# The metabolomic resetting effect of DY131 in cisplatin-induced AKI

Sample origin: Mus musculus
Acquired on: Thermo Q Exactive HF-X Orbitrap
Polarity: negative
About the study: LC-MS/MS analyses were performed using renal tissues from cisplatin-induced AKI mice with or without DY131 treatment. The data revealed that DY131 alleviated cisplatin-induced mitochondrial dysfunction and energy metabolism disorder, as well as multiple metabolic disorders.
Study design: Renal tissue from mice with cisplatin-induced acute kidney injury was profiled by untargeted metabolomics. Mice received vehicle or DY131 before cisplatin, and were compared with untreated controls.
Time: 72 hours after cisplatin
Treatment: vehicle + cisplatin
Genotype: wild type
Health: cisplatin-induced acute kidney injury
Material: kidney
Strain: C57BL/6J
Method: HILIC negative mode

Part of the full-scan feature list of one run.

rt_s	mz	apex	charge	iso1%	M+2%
477	368.002	4.3e4	-	-	-
477	412.883	3.5e4	-	-	-
477	122.975	3.3e4	-	-	-
477	160.910	2.8e4	-	-	-
477	442.052	2.3e4	-	-	-
477	336.886	2.2e4	-	-	-
477	185.081	2.0e4	-	-	-
478	259.022	2.4e5	-	-	-
478	297.039	6.1e4	-	-	-
478	294.962	6.0e4	-	-	-
478	102.055	4.6e4	-	-	-
478	282.251	2.3e4	-	-	-
479	234.941	4.6e4	-	-	-
479	209.030	3.2e4	-	-	-
479	460.063	2.6e4	-	-	-
479	426.022	2.7e5	1	12	-
479	223.986	1.1e5	-	-	-
479	334.879	8.0e4	-	-	-
479	95.951	5.5e4	-	-	-
480	298.033	3.7e4	-	-	-
480	205.034	3.0e4	-	-	-
480	197.894	2.8e4	-	-	-
481	438.019	2.5e5	-	-	-
481	132.029	1.8e5	-	-	-
481	204.014	1.4e5	-	-	-
481	320.989	4.5e4	-	-	-
482	184.984	2.8e5	-	-	-
482	384.034	1.4e5	-	-	-
482	322.957	1.4e5	-	-	-
482	360.035	8.0e4	-	-	-
482	153.006	6.6e4	-	-	-
482	261.073	5.2e4	-	-	-
483	362.051	2.0e5	-	-	-
483	325.082	8.3e4	-	-	-
483	292.947	6.3e4	-	-	-
483	135.044	4.6e4	-	-	-
483	256.235	4.6e4	-	-	-
483	222.014	3.5e4	-	-	-
483	168.102	2.4e4	-	-	-
483	270.002	1.8e4	-	-	-
